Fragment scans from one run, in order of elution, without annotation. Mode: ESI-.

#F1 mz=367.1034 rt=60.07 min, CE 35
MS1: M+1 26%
117.1088:2 119.0055:100 163.0316:72 305.1943:3 306.8815:5 323.1315:5 325.0790:4 338.2279:3 338.9591:4 348.3404:4 349.2181:10

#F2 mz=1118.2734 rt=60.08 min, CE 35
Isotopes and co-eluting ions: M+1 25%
483.9605:2 595.4972:6 934.2573:4 939.4542:2 987.7443:4 989.4504:3 1028.0620:7 1029.8511:100 1030.6550:12 1032.1108:4 1056.4412:8 1057.8845:2 1070.5261:5 1073.8889:22 1099.2329:2

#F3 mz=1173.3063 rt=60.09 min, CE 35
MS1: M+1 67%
964.8293:2 1087.1343:3 1129.1121:100

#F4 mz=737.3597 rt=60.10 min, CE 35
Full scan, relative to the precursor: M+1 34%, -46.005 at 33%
269.3279:16 503.3211:7 509.4158:13 513.3640:11 532.3183:8 560.4635:19 563.1745:9 575.4506:11 587.1279:30 588.7637:97 589.4136:27 605.4200:12 623.1402:14 669.4555:8 676.7365:20 684.6002:9 691.0633:35 693.2177:100 695.3830:38 714.7495:14 718.5977:7 719.7828:14

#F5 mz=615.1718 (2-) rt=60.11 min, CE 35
307.1762:14 325.2379:12 389.3068:8 425.1954:8 427.2511:32 451.1233:16 469.1931:94 470.5703:6 471.2206:100 509.3299:8 513.1014:22 529.0480:7 542.2536:15 543.1819:11 553.0454:27 564.1263:7 571.1774:25 584.3107:11 597.2642:17 717.3084:14 761.1277:30 1067.2670:9

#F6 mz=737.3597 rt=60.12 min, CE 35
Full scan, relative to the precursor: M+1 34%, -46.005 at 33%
270.1275:3 279.2091:6 545.3236:7 547.0677:4 563.2469:20 587.2009:80 588.1852:10 589.3769:5 598.4285:3 604.5696:3 605.1836:48 606.3815:14 629.1644:11 647.1748:5 648.4105:5 672.1287:3 678.6185:5 693.5117:4 694.3109:8 696.1276:11 708.5760:10 717.5458:100

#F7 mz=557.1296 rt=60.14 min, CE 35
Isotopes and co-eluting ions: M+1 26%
513.1489:100

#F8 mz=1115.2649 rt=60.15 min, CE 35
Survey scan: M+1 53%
863.0276:3 1027.2161:100 1029.0254:4 1070.8594:16

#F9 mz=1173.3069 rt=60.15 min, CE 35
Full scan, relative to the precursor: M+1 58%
1087.1238:4 1129.1871:100

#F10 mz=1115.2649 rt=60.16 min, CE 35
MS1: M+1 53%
1027.0536:4 1028.3834:22 1029.1414:100 1071.5488:4 1072.8782:22

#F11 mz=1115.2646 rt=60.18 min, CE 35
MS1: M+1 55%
985.1470:3 1027.0994:100 1029.0687:4 1070.9713:18

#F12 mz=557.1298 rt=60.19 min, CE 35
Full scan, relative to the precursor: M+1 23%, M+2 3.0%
513.1295:100

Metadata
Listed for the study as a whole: Petroselinum crispum, blank sample
Mass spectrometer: LTQ-FT (Thermo Fisher Scientific)
This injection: tissue: shoot; organism: Petroselinum crispum; cultivar: Paramount
Title: LC-MS analysis of parsley
